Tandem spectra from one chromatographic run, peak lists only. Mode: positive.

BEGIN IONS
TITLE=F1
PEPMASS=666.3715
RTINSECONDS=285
279.109 2
301.155 2
341.360 2
371.316 2
388.340 5
509.172 1
509.184 4
509.207 3
551.502 2
565.250 4
621.306 55
666.370 100
END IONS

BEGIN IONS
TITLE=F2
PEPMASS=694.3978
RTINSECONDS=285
74.098 6
184.074 3
304.146 3
414.269 4
415.268 5
416.280 3
579.532 87
621.316 2
676.561 3
677.510 2
694.405 100
END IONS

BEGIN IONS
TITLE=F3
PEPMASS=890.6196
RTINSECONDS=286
270.317 78
506.249 2
873.533 3
890.613 100
END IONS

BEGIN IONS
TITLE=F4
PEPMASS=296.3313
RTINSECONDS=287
121.029 3
149.023 100
205.085 17
279.159 18
296.331 13
END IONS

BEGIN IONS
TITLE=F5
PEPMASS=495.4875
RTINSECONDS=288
59.063 7
88.116 3
301.158 3
413.267 100
477.224 4
495.490 54
END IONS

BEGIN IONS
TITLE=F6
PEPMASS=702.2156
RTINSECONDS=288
184.068 5
223.060 9
266.991 5
281.050 14
284.334 6
297.080 3
339.278 5
341.019 11
355.073 37
371.101 48
391.286 5
429.083 22
429.116 3
445.117 26
463.145 5
519.141 5
667.185 15
702.216 100
END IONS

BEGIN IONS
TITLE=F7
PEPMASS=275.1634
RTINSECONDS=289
89.076 5
98.979 6
113.955 12
128.951 6
154.972 63
240.167 26
256.962 45
256.986 9
258.141 100
END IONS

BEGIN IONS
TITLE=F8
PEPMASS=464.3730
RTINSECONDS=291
59.064 9
71.092 1
74.097 19
88.110 1
111.093 3
149.022 2
254.284 1
256.298 1
296.302 1
343.021 2
417.310 1
419.321 7
431.088 1
446.374 2
446.396 5
447.117 2
447.405 15
464.377 100
END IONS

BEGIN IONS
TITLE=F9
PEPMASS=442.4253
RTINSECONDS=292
59.063 2
88.112 11
89.116 10
282.313 2
282.330 2
284.296 3
285.300 4
296.325 5
298.302 3
298.327 4
315.155 3
354.313 3
354.372 6
355.375 27
384.387 7
424.418 45
425.410 3
442.428 100
END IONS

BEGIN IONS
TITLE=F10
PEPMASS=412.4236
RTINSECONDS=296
59.064 19
69.071 5
88.114 6
111.085 5
243.068 6
282.309 8
284.294 17
296.331 8
300.318 13
323.305 7
323.322 13
324.315 11
338.379 100
354.363 13
354.382 33
394.404 12
395.361 11
395.389 30
END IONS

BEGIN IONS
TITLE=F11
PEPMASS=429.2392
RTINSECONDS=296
59.062 2
130.086 1
132.135 2
157.105 2
165.089 2
165.101 1
300.321 6
311.030 2
323.112 2
383.338 3
388.337 3
412.396 7
429.242 100
END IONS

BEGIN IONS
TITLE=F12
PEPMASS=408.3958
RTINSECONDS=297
57.072 3
71.086 3
113.133 3
149.022 100
167.034 17
261.149 5
279.160 12
391.286 69
391.354 3
408.394 11
END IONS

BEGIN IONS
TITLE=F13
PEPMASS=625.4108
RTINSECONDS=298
105.067 6
105.075 3
139.120 12
298.995 4
300.323 32
326.007 12
326.341 49
489.254 5
625.414 100
END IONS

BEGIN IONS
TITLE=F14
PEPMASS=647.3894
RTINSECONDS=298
284.336 3
300.332 3
348.318 22
350.333 5
368.407 2
368.418 8
369.359 1
369.380 1
647.390 100
END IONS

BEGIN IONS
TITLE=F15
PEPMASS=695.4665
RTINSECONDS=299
71.062 10
300.321 15
300.335 8
301.328 4
383.450 2
396.400 4
396.428 9
580.532 100
695.460 65
END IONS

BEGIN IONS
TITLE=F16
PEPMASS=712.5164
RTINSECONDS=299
88.114 11
128.958 1
300.327 7
300.340 4
322.339 7
322.356 6
630.461 5
695.447 3
712.516 100
END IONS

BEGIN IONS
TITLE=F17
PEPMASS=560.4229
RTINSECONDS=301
74.098 5
88.112 8
281.178 1
282.316 5
300.318 10
477.042 1
501.325 2
514.448 2
514.470 1
514.486 2
525.392 3
525.422 15
543.388 7
560.429 100
END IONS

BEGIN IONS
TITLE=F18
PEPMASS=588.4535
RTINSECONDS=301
101.069 1
101.111 1
102.127 19
185.166 2
300.325 3
300.340 1
310.314 10
310.345 19
313.241 1
375.201 2
425.328 9
425.382 4
487.338 8
545.355 4
553.428 5
571.292 1
571.370 3
588.452 100
END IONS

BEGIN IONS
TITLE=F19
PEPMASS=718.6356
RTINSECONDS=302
124.999 3
184.072 69
185.075 9
300.325 100
577.514 5
603.543 20
700.545 4
718.638 65
END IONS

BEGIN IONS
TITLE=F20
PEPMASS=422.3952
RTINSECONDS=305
57.071 2
71.063 2
86.096 2
143.117 1
149.023 11
327.041 10
361.976 4
362.380 38
391.302 11
405.362 12
422.397 100
END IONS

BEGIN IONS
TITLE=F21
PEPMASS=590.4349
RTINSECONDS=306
88.112 6
177.108 2
255.165 3
291.231 2
312.337 1
312.372 2
334.233 1
352.260 2
366.262 2
447.262 4
573.382 3
573.418 15
590.428 100
END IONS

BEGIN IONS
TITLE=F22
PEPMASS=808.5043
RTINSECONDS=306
184.069 4
262.250 6
264.266 4
337.268 6
418.368 3
546.532 7
548.542 5
623.502 100
630.468 5
634.479 2
708.576 16
710.587 35
728.581 4
728.609 4
790.541 7
END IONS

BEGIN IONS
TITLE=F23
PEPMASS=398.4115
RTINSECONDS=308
59.062 53
72.081 3
119.027 5
263.240 3
323.147 3
338.319 4
340.370 17
353.342 9
366.374 19
380.367 9
380.385 22
380.424 100
381.316 3
381.329 6
381.378 58
END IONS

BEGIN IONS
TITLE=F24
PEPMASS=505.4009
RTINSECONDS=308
59.061 8
376.224 10
432.276 25
447.398 8
488.312 4
488.332 14
488.351 33
503.804 11
505.399 100
END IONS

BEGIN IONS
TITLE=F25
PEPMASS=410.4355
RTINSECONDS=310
59.063 9
72.083 4
132.138 20
149.023 5
150.026 13
151.030 5
322.309 80
336.324 10
339.342 11
350.336 5
352.363 8
375.375 7
377.361 8
392.343 4
392.428 100
393.282 9
393.303 11
393.383 63
END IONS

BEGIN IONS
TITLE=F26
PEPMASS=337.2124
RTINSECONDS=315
59.063 100
279.092 4
319.349 3
337.215 60
END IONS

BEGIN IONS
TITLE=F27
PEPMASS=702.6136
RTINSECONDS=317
184.073 58
185.076 10
312.363 100
684.556 3
END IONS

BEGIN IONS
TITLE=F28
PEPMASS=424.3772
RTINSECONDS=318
59.065 2
85.068 1
113.068 1
154.934 2
239.138 1
254.280 3
282.317 13
298.316 2
312.328 3
312.361 8
354.355 2
364.389 11
366.389 2
382.368 8
406.408 5
407.381 2
407.413 3
424.382 100
END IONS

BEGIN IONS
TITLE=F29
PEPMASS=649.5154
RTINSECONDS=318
59.061 1
123.080 1
131.082 1
165.162 1
171.113 1
183.117 1
259.149 1
310.350 2
312.363 29
338.348 5
370.312 1
371.392 2
649.519 100
END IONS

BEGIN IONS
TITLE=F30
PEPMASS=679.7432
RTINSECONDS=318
184.073 14
185.075 2
312.363 9
340.359 100
368.389 9
END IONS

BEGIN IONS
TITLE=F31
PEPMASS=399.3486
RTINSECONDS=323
57.074 10
59.061 15
59.068 10
175.020 13
283.320 28
299.160 25
317.114 11
338.972 21
340.359 100
341.356 15
341.370 21
356.364 12
357.355 58
381.310 12
381.359 33
381.387 56
381.440 14
399.351 47
END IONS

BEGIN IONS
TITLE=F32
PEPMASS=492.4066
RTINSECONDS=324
57.072 2
102.129 87
149.022 5
165.085 7
214.153 4
251.038 3
264.274 5
283.306 10
312.368 7
363.177 15
432.417 3
457.158 6
475.296 22
475.421 7
475.450 10
492.413 100
END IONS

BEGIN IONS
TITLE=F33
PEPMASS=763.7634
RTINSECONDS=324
111.093 3
184.073 19
185.077 3
282.277 4
312.362 95
367.285 7
452.409 5
575.507 7
577.503 5
577.530 2
578.511 15
578.547 2
604.531 3
704.519 12
705.531 100
745.510 3
746.527 5
763.769 64
END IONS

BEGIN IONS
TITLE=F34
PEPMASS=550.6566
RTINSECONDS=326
59.061 3
59.069 6
88.112 10
312.357 100
490.260 8
532.498 17
550.649 21
END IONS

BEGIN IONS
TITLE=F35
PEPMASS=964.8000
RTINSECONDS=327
312.364 37
625.510 5
964.800 100
END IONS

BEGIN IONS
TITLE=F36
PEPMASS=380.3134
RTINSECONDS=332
60.083 4
102.128 100
149.022 6
251.045 4
279.159 6
282.317 6
298.311 10
380.312 32
END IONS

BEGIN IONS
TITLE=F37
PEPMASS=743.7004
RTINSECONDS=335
184.074 9
320.292 15
352.392 28
353.398 19
354.375 21
376.352 15
389.370 9
390.335 54
390.376 9
559.482 8
560.491 35
560.512 7
600.508 72
628.522 8
683.475 10
684.485 100
726.509 9
726.544 14
END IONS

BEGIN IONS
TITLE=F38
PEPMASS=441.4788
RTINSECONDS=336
59.063 4
88.112 85
90.021 3
102.128 3
172.094 10
296.299 2
340.340 3
340.360 6
354.372 23
355.387 3
381.381 2
383.321 4
383.404 2
423.041 2
423.401 3
423.444 3
424.376 53
441.478 100
END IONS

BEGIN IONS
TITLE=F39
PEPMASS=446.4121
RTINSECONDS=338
59.061 55
140.117 8
185.116 34
186.133 36
187.122 10
194.082 20
282.315 36
317.254 6
388.361 21
405.312 21
405.388 21
428.391 100
429.255 44
429.374 42
429.391 57
END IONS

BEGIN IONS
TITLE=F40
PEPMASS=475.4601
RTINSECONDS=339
251.047 38
307.109 45
363.172 100
419.236 64
END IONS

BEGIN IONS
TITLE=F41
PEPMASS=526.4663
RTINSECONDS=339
59.064 5
85.065 3
326.396 4
338.333 5
338.360 3
449.362 7
466.909 2
468.405 100
468.434 7
468.452 7
491.408 7
491.449 5
509.403 7
509.447 10
END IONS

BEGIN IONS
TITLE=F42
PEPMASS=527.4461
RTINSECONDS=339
59.063 16
283.225 4
422.452 8
450.381 2
469.407 40
469.494 1
471.293 2
478.447 2
509.511 9
510.394 6
510.485 2
527.446 100
END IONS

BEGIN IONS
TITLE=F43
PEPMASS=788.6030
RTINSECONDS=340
184.072 17
577.525 2
601.516 5
602.523 11
603.531 60
647.496 4
730.538 100
788.608 50
END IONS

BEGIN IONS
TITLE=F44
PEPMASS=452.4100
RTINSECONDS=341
59.063 2
72.050 2
95.087 1
100.039 6
182.119 30
200.133 1
239.152 2
280.263 2
298.341 5
394.410 3
435.393 3
452.411 100
END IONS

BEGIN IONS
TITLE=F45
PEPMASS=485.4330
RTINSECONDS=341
59.063 18
71.063 2
132.136 6
132.144 6
256.230 2
256.265 4
371.408 3
485.429 100
END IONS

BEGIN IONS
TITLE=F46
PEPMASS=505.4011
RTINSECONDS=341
59.064 14
174.121 2
429.404 4
447.402 18
505.405 100
END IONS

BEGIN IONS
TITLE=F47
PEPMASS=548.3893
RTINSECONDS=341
251.043 4
270.315 4
282.314 10
307.109 15
324.326 4
363.172 41
419.237 37
472.413 40
475.297 100
490.430 25
492.322 5
531.358 3
531.410 14
548.390 15
END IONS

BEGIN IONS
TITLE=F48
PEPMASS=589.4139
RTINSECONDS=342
59.063 10
531.453 1
531.622 1
533.357 22
587.498 1
589.415 100
END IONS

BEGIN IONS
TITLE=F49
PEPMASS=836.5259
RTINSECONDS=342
651.532 17
695.505 75
836.529 100
END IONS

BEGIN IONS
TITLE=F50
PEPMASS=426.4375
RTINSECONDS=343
59.062 18
153.171 8
282.318 18
298.340 5
308.333 11
310.347 8
324.358 6
352.360 13
366.372 21
368.385 5
369.180 5
370.367 90
391.367 5
391.420 12
408.379 5
409.404 35
409.432 14
426.435 100
END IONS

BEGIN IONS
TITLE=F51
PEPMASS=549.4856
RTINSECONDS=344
270.321 2
282.309 4
282.319 4
283.313 4
298.337 3
317.112 3
363.167 3
364.182 2
377.127 2
420.234 2
473.410 10
473.426 2
476.294 7
476.314 3
489.242 4
491.432 11
532.411 22
549.491 100
END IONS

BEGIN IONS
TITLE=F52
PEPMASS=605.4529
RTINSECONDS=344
59.062 26
298.348 6
326.342 59
326.383 65
327.343 100
327.386 76
END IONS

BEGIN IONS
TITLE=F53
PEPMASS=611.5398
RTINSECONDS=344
59.062 1
69.069 1
298.347 18
299.343 5
299.355 13
368.434 2
387.110 7
443.187 9
499.241 28
555.305 25
555.337 3
594.486 1
611.544 100
END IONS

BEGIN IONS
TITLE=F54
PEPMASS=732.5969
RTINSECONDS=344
184.073 96
185.075 23
186.091 6
285.244 10
298.351 19
299.351 5
311.256 14
311.265 12
313.275 21
339.283 7
339.297 12
535.511 100
553.518 100
715.541 8
717.605 4
730.175 4
END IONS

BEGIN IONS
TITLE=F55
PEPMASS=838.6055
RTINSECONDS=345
184.074 11
578.525 6
653.549 20
696.503 2
697.509 13
778.521 3
780.558 100
END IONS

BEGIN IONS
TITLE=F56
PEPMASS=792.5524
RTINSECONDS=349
184.073 10
337.271 1
339.290 2
385.265 1
447.274 1
482.315 1
604.558 2
605.542 8
606.546 4
607.547 14
649.522 25
651.527 1
705.590 1
734.565 2
739.513 1
739.552 1
775.533 5
792.557 100
END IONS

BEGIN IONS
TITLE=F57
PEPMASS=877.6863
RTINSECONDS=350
184.070 26
582.544 4
600.554 9
600.573 7
605.539 5
703.533 5
703.576 90
703.623 6
704.578 6
762.608 28
762.634 31
780.602 7
780.653 7
819.584 11
860.558 5
860.577 5
860.606 19
877.675 100
END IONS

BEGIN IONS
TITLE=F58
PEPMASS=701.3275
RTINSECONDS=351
184.074 14
298.355 2
313.279 3
520.493 2
521.516 2
575.508 100
603.521 2
END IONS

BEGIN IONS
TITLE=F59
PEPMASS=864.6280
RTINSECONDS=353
184.073 10
604.543 6
678.557 2
679.557 16
806.572 100
END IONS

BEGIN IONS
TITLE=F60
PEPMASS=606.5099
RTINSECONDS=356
328.359 100
604.605 6
END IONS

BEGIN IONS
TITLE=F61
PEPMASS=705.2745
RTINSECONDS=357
124.999 3
184.074 100
185.076 30
186.077 9
687.572 2
END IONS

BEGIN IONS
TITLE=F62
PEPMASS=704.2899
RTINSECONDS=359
125.000 2
184.073 100
185.076 17
686.574 4
702.331 2
END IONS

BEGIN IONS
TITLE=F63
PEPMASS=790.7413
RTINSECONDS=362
184.073 14
369.352 3
603.536 5
604.540 7
605.543 35
649.511 4
732.556 100
END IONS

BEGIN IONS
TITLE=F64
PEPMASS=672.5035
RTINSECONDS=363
185.077 2
283.227 2
285.242 29
290.277 1
308.297 1
311.268 1
313.276 2
388.261 19
408.253 2
413.295 3
427.301 3
427.317 1
441.310 1
444.292 2
509.460 13
523.475 5
531.480 12
672.497 100
END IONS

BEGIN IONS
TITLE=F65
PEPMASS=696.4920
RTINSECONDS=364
107.086 1
171.116 1
301.137 1
307.228 19
336.236 4
361.277 12
390.274 14
419.227 5
430.249 1
555.464 3
555.488 3
555.499 3
605.419 2
678.492 4
679.418 2
679.450 16
679.480 1
696.494 100
END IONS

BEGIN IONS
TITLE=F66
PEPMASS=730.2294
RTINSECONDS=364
125.000 2
184.073 100
185.076 10
712.596 5
728.210 4
END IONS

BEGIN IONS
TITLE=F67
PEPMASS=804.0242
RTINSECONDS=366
184.075 100
301.146 4
413.263 67
413.281 40
604.530 47
604.549 87
604.567 17
605.603 12
618.547 73
618.587 29
641.637 18
733.588 13
745.482 6
745.562 32
782.558 7
783.578 52
END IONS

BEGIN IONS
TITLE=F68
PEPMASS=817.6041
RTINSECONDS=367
184.073 40
185.076 3
627.538 3
628.535 21
630.553 12
631.561 16
632.563 52
645.490 10
676.517 4
676.545 6
732.553 12
758.571 4
759.571 56
769.460 5
769.485 4
800.558 3
806.573 100
807.566 8
END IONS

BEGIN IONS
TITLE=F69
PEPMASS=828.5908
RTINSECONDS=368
146.982 3
623.505 9
645.486 89
769.481 100
825.910 3
END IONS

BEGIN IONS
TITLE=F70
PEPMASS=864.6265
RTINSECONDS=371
184.073 9
679.562 13
723.536 8
806.571 100
END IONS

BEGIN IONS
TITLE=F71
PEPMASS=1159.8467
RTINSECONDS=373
184.071 9
732.560 6
733.562 10
754.511 4
755.540 8
758.572 15
759.557 8
764.528 15
780.549 16
780.585 4
782.567 20
782.605 4
783.562 11
783.584 4
783.617 6
804.548 40
805.559 18
1159.830 100
END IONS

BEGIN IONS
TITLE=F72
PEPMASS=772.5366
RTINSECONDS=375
336.294 5
339.290 33
385.275 19
388.263 9
434.271 2
462.304 1
506.291 1
508.304 1
587.543 3
624.507 1
629.544 1
631.511 5
754.530 1
772.540 100
END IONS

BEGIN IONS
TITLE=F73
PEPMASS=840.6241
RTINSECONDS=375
184.073 6
563.538 5
581.554 4
655.566 16
699.537 100
760.630 4
782.573 59
END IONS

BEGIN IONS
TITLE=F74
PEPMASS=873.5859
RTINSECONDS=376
184.070 7
253.289 2
605.541 5
613.562 100
687.630 3
688.641 9
699.518 3
699.543 5
758.578 25
776.677 4
782.580 2
805.563 2
856.578 4
END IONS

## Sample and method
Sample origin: Mus musculus
Study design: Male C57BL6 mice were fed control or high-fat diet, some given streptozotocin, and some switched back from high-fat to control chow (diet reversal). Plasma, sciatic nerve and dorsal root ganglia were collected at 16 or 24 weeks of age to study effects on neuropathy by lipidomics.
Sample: treatment: control diet; time: 16 weeks of age; material: dorsal root ganglia; strain: C57BL/6
Data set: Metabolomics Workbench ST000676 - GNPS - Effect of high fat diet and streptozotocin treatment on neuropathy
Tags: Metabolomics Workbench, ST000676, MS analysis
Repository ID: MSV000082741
